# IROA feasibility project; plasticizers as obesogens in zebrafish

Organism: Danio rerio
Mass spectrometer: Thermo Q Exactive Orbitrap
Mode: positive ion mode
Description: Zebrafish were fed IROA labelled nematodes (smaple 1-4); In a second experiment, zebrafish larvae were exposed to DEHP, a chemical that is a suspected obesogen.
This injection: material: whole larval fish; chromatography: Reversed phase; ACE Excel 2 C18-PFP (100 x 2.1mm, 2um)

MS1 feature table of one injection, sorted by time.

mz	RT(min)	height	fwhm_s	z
255.158	11.66	1.5e5	2	1
272.185	11.66	5.4e4	2	-
313.236	11.67	2.8e5	4	1
205.614	11.67	2.6e5	4	-
361.236	11.67	4.8e4	3	1
396.272	11.67	4.6e4	3	-
354.232	11.68	7.1e4	4	-
185.114	11.68	7.0e4	125	-
343.226	11.68	5.0e4	2	1
348.201	11.68	2.0e5	3	1
353.155	11.68	1.3e5	3	1
89.507	11.68	9.7e4	1	-
113.059	11.68	9.6e4	3	-
225.147	11.69	1.6e5	3	1
83.517	11.70	4.7e4	6	-
244.226	11.71	4.0e4	3	-
89.507	11.73	1.0e5	9	-
109.101	11.73	5.9e4	4	-
155.106	11.74	1.3e5	3	1
247.130	11.75	5.2e4	3	1
103.050	11.76	4.2e4	162	-
73.532	11.77	4.9e4	20	-
199.169	11.77	4.4e4	11	-
295.190	11.78	8.0e4	3	1
213.148	11.79	1.1e5	3	1
83.517	11.79	4.1e4	1	-
102.007	11.80	6.9e4	24	-
305.173	11.80	4.1e4	2	-
265.178	11.80	4.1e4	3	-
304.175	11.81	2.3e5	3	-
113.060	11.81	1.9e5	3	1
837.256	11.81	5.1e4	2	1
287.148	11.81	4.0e4	3	-
102.062	11.81	5.7e4	4	-
299.185	11.81	4.9e4	3	-
172.169	11.85	6.4e4	3	-
83.517	11.86	4.9e4	25	-
209.154	11.87	1.2e5	3	1
317.150	11.87	1.3e5	3	1
261.087	11.87	5.6e4	2	-
188.062	11.90	7.8e4	3	2
487.322	11.92	5.0e4	5	-
186.185	11.93	6.8e4	2	-
465.340	11.93	5.8e4	5	1
482.370	11.93	1.8e5	5	1
171.138	11.93	1.3e5	4	1
90.550	11.93	3.9e4	9	-
82.022	11.94	1.2e5	16	-
111.522	11.94	6.3e4	107	-
177.127	11.95	5.3e4	3	-
134.045	11.96	4.1e4	3	-
139.111	11.97	1.0e5	3	-
157.122	11.97	1.3e5	3	1
79.018	11.98	2.3e5	7	-
169.159	11.98	9.0e4	3	1
194.118	11.98	5.0e4	257	-
102.062	11.99	5.7e4	15	-
229.179	12.00	5.6e4	2	-
235.130	12.01	4.1e4	3	-
89.507	12.02	1.1e5	9	-
259.190	12.02	7.9e4	2	1
293.173	12.02	5.2e4	3	1
255.158	12.02	6.9e4	3	1
367.332	12.04	7.3e4	3	1
389.313	12.04	3.9e4	3	1
88.023	12.05	1.1e5	7	-
92.522	12.06	1.5e5	28	-
172.169	12.06	1.6e5	2	1
89.507	12.07	9.5e4	5	-
88.023	12.09	1.2e5	3	-
209.190	12.10	8.1e4	5	1
185.153	12.10	7.1e4	5	-
183.138	12.10	5.4e4	5	1
73.532	12.11	4.4e4	3	-
79.018	12.11	2.3e5	6	-
181.086	12.11	8.4e4	3	1
219.138	12.11	8.1e4	3	1
526.293	12.11	4.5e4	4	1
262.143	12.11	3.1e5	2	1
165.054	12.11	4.0e4	2	-
203.107	12.12	2.5e5	2	1
156.042	12.12	1.7e5	44	1
219.606	12.12	1.1e5	2	2
89.507	12.12	9.9e4	3	-
199.093	12.12	8.9e4	2	2
161.096	12.12	8.6e4	3	1
328.210	12.12	7.7e4	3	1
183.065	12.12	3.9e4	2	-
323.146	12.13	4.0e4	3	-
73.532	12.15	4.6e4	6	-
333.166	12.18	1.8e5	2	1
216.096	12.18	8.1e4	2	2
293.174	12.18	4.6e4	6	-
209.154	12.20	2.6e5	3	1
79.018	12.20	2.1e5	6	-
89.507	12.20	9.0e4	6	-
153.127	12.20	6.7e4	3	-
317.279	12.20	5.4e4	3	-
131.533	12.21	5.3e4	38	-
135.080	12.22	1.1e5	8	1
309.169	12.22	9.5e4	3	1
70.013	12.24	3.0e5	45	-
227.200	12.24	8.6e4	2	-
73.532	12.24	4.3e4	10	-
285.205	12.24	7.0e4	5	-
280.247	12.24	4.2e4	2	-
263.221	12.24	4.1e4	2	-
502.290	12.25	1.2e5	4	1
102.006	12.26	4.7e4	5	-
90.507	12.27	4.8e4	4	-
113.017	12.27	4.8e4	88	-
373.293	12.27	4.4e4	2	1
241.178	12.28	4.0e4	3	-
88.076	12.28	1.3e5	14	-
295.190	12.29	6.7e4	3	1
523.385	12.30	4.7e4	5	-
318.300	12.30	1.0e5	3	1
541.413	12.30	5.2e4	5	1
540.411	12.32	1.6e5	5	-
478.291	12.32	4.0e4	4	-
345.226	12.33	5.3e4	2	-
413.288	12.34	1.2e5	2	1
391.306	12.34	5.6e4	2	1
373.294	12.35	6.5e4	3	1
171.138	12.35	2.0e5	7	1
79.018	12.36	1.9e5	3	-
277.177	12.36	8.5e4	4	1
183.174	12.36	5.6e4	11	-
255.195	12.36	9.2e4	4	1
239.162	12.37	5.9e4	3	-
153.091	12.37	4.5e4	5	-
327.006	12.37	2.7e5	3	1
111.117	12.37	1.4e5	3	1
331.002	12.37	9.2e4	3	1
348.988	12.37	7.4e4	3	-
199.169	12.37	6.6e4	7	1
350.987	12.37	6.1e4	3	-
290.268	12.38	7.6e4	3	1
186.221	12.39	1.7e5	3	1
245.077	12.42	3.2e5	3	1
149.023	12.42	1.8e5	3	1
359.238	12.42	1.6e5	3	1
163.133	12.42	1.5e5	3	1
89.507	12.42	8.0e4	4	-
103.075	12.43	5.8e4	3	-
191.143	12.46	2.5e5	3	1
213.148	12.46	1.4e5	3	1
195.138	12.46	8.8e4	3	1
73.532	12.47	4.0e4	8	-
89.507	12.48	7.8e4	8	-
90.507	12.49	5.4e4	15	-
273.206	12.49	4.7e4	3	1
376.201	12.50	1.9e5	4	1
311.185	12.51	1.3e5	3	1
288.254	12.51	4.6e4	3	-
434.310	12.53	8.4e4	3	1
211.169	12.53	4.0e4	10	-
751.511	12.54	4.0e4	2	1
228.120	12.54	2.3e5	3	2
84.064	12.54	1.6e5	22	-
414.214	12.54	1.4e5	2	1
773.496	12.54	9.7e4	2	1
419.302	12.54	7.5e4	3	1
108.536	12.54	4.0e4	56	-
79.018	12.55	2.0e5	3	-
768.532	12.55	7.5e4	2	1
307.224	12.55	4.4e4	4	-
243.195	12.56	5.3e4	2	-
200.201	12.57	1.9e5	5	1
217.180	12.58	1.1e5	3	1
169.093	12.58	4.7e4	2	2
193.122	12.58	1.4e5	3	1
542.323	12.58	4.0e4	2	-
502.290	12.59	1.3e5	3	1
90.507	12.60	4.8e4	13	-
244.262	12.61	1.3e5	3	1
89.507	12.61	6.2e4	1	-
235.132	12.61	5.0e4	18	-
478.292	12.61	4.1e4	3	1
181.122	12.61	1.2e5	3	1
241.142	12.61	9.0e4	3	1
89.507	12.62	7.4e4	2	-
246.149	12.62	4.2e4	3	-
257.211	12.63	6.5e4	3	1
279.192	12.63	6.3e4	4	1
239.201	12.63	4.4e4	5	-
364.224	12.64	6.0e4	2	1
191.143	12.64	4.4e4	3	-
104.107	12.64	1.2e5	11	1
544.340	12.64	1.2e5	5	1
202.086	12.64	1.1e5	3	1
357.120	12.64	5.8e4	3	1
82.537	12.65	1.4e5	5	-
293.152	12.65	3.9e4	3	-
272.257	12.65	2.3e5	3	1
598.450	12.65	7.9e4	5	1
85.101	12.65	6.4e4	3	-
79.018	12.66	1.8e5	2	-
295.190	12.68	2.8e5	3	1
330.227	12.68	7.2e4	3	1
217.104	12.68	4.8e4	3	2
239.127	12.68	4.4e4	3	-
335.184	12.68	4.3e4	3	1
267.195	12.68	3.9e4	3	-
335.218	12.69	1.2e5	4	1
200.201	12.69	8.3e4	5	1
313.236	12.69	7.6e4	4	1
288.289	12.69	9.0e4	3	1
302.135	12.70	3.2e5	2	1
120.081	12.70	1.5e5	2	1
520.338	12.70	7.5e4	5	1
224.091	12.70	4.4e4	3	-
82.537	12.70	1.4e5	11	-
88.076	12.71	1.3e5	26	-
79.018	12.71	1.8e5	9	-
219.195	12.71	1.0e5	3	1
299.257	12.71	8.2e4	3	1
317.268	12.71	4.1e4	3	-
281.247	12.71	3.9e4	3	-
89.507	12.72	6.9e4	9	-
236.222	12.72	6.4e4	3	-
244.226	12.74	4.7e4	3	-
200.237	12.75	8.2e4	3	1
196.591	12.76	7.6e4	3	2
186.185	12.76	5.8e4	3	-
339.153	12.76	5.0e4	3	-
225.148	12.77	7.5e4	3	1
415.212	12.77	1.2e5	3	1
460.270	12.77	4.4e4	3	1
437.193	12.78	2.5e5	3	1
432.237	12.78	7.1e4	3	1
453.166	12.78	6.0e4	3	1
281.247	12.78	1.3e5	3	1
299.257	12.78	1.3e5	3	1
339.250	12.78	7.1e4	3	1
153.127	12.78	6.7e4	3	1
90.507	12.78	4.6e4	2	-
334.294	12.78	4.2e4	2	1
171.138	12.79	1.2e5	3	1
219.138	12.79	3.9e4	2	-
223.063	12.80	1.7e5	3	-
332.119	12.80	1.2e5	3	1
197.537	12.80	1.1e5	3	2
315.092	12.80	6.1e4	3	1
367.172	12.80	4.9e4	3	-
297.081	12.80	2.3e5	3	1
219.175	12.80	1.3e5	2	1
89.507	12.83	6.8e4	2	-
183.174	12.83	5.0e4	11	-
90.507	12.83	4.1e4	5	-
89.507	12.86	5.7e4	3	-
353.144	12.86	4.3e4	14	-
227.199	12.87	1.8e5	3	1
249.182	12.87	1.4e5	3	1
200.201	12.88	1.1e5	3	1
227.164	12.88	1.3e5	3	1
227.128	12.88	1.3e5	3	1
82.537	12.88	1.1e5	35	-
249.109	12.88	9.5e4	3	1
209.154	12.88	5.1e4	3	-
79.018	12.90	1.4e5	3	-
251.164	12.90	2.8e5	3	1
167.107	12.91	4.6e4	3	-
288.289	12.91	5.9e4	3	1
253.141	12.91	5.8e4	3	-
231.158	12.91	5.7e4	3	-
205.158	12.91	4.0e4	32	-
294.263	12.92	1.2e5	2	1
277.237	12.92	1.1e5	3	1
89.507	12.92	6.1e4	4	-
299.220	12.92	1.3e5	2	1
88.076	12.92	1.2e5	3	1
79.018	12.93	1.4e5	2	-
528.409	12.93	5.9e4	8	1
323.219	12.93	6.7e4	8	1
265.179	12.96	1.0e5	3	1
258.279	12.96	1.4e5	3	1
219.138	12.96	1.4e5	3	2
185.153	12.96	9.1e4	8	1
339.250	12.97	3.1e5	2	1
317.268	12.97	2.3e5	3	1
334.294	12.97	1.3e5	2	1
263.237	12.97	6.7e4	3	1
89.507	12.97	6.2e4	3	-
79.018	12.97	1.3e5	4	-
233.210	12.98	2.7e5	3	1
484.382	12.98	9.7e4	9	1
250.238	12.98	7.0e4	3	1
82.022	12.98	5.2e4	21	-
200.201	12.98	4.0e4	3	-
127.111	12.98	3.9e4	3	-
215.163	12.99	6.1e4	3	-
241.107	12.99	7.8e4	3	1
88.076	13.00	1.2e5	29	-
233.190	13.01	1.1e5	3	1
440.358	13.01	1.6e5	5	1
227.200	13.01	7.7e4	3	1
445.312	13.01	3.9e4	4	1
79.018	13.03	1.4e5	3	-
307.188	13.03	6.2e4	27	-
89.507	13.03	5.6e4	3	-
378.213	13.03	4.4e4	3	1
104.107	13.03	7.2e4	5	-
568.337	13.03	5.1e4	2	1
223.169	13.03	5.1e4	32	-
256.263	13.04	5.0e4	4	-
281.172	13.04	6.7e4	3	1
396.332	13.07	2.1e5	6	1
401.288	13.07	8.6e4	5	1
197.190	13.07	7.2e4	11	-
379.303	13.07	5.4e4	5	1
90.507	13.07	4.3e4	10	-
89.506	13.07	6.1e4	2	-
79.018	13.08	1.3e5	1	-
252.196	13.10	4.7e4	3	1
179.106	13.10	3.2e5	3	1
352.304	13.12	2.5e5	6	1
357.261	13.12	1.2e5	6	1
335.279	13.13	1.4e5	6	1
213.185	13.13	5.7e4	5	1
295.189	13.14	3.1e5	3	1
317.172	13.14	1.4e5	3	1
70.013	13.14	1.3e5	4	-
217.122	13.14	1.1e5	5	1
197.153	13.15	1.8e5	3	1
214.253	13.16	1.1e5	4	1
291.253	13.16	1.9e5	6	1
484.382	13.16	5.9e4	3	1
313.233	13.17	2.2e5	6	1
308.279	13.17	2.1e5	10	1
79.018	13.19	1.1e5	1	-
90.507	13.19	3.9e4	2	-
163.075	13.20	6.6e4	3	-
89.506	13.20	6.0e4	7	-
221.117	13.20	5.6e4	3	-
70.013	13.20	1.4e5	6	-
79.018	13.20	1.2e5	4	-
440.358	13.21	8.4e4	3	1
105.033	13.21	4.7e4	3	-
253.179	13.21	8.7e4	3	1
199.169	13.23	1.1e5	4	1
90.507	13.23	4.3e4	5	-
269.209	13.24	1.9e5	6	1
247.226	13.24	1.2e5	5	1
264.253	13.24	4.3e4	5	1
205.122	13.24	9.0e4	2	1
107.049	13.25	9.8e4	3	-
149.059	13.25	8.9e4	2	-
396.332	13.26	1.1e5	4	1
401.288	13.26	5.0e4	3	1
115.075	13.27	4.7e4	5	-
193.123	13.27	4.8e4	3	1
259.189	13.29	7.6e4	3	1
315.195	13.30	4.3e4	3	1
367.172	13.31	5.0e4	3	1
255.231	13.31	4.3e4	4	-
90.507	13.31	3.9e4	3	-
352.304	13.32	1.5e5	3	1
335.279	13.32	8.2e4	4	1
357.261	13.32	7.1e4	4	1
89.506	13.32	4.7e4	3	-
129.070	13.34	5.4e4	3	-
79.018	13.34	9.8e4	2	-
90.977	13.34	8.7e4	136	-
193.123	13.34	5.0e4	3	1
221.117	13.35	1.1e5	3	1
383.166	13.36	1.9e5	3	1
378.213	13.36	6.2e4	3	1
313.234	13.36	1.3e5	5	1
291.252	13.37	1.0e5	5	1
308.279	13.37	1.2e5	5	-
267.172	13.39	1.8e5	3	1
289.154	13.39	4.9e4	3	-
90.507	13.39	4.7e4	11	-
89.506	13.39	4.6e4	2	-
178.568	13.40	1.1e5	3	2
149.059	13.40	1.0e5	2	1
121.028	13.40	4.5e4	3	-
89.507	13.41	4.9e4	2	-
79.018	13.43	1.0e5	5	-
200.201	13.45	1.3e5	3	1
396.332	13.45	1.2e5	2	1
401.288	13.45	3.9e4	3	1
378.212	13.46	7.0e4	3	1
383.166	13.46	4.2e4	3	1
301.216	13.46	7.8e4	2	1
127.111	13.46	4.2e4	4	-
247.226	13.48	8.6e4	5	1
182.190	13.48	5.9e4	3	1
269.209	13.48	1.9e5	5	1
85.101	13.48	4.0e4	3	-
79.018	13.50	8.8e4	5	-
89.507	13.50	4.2e4	2	-
185.153	13.51	1.1e5	3	1
167.142	13.51	4.8e4	3	-
211.169	13.51	4.8e4	6	-
335.279	13.52	2.8e5	3	1
249.184	13.52	9.2e4	3	1
355.224	13.52	5.5e4	2	-
357.261	13.52	2.4e5	3	1
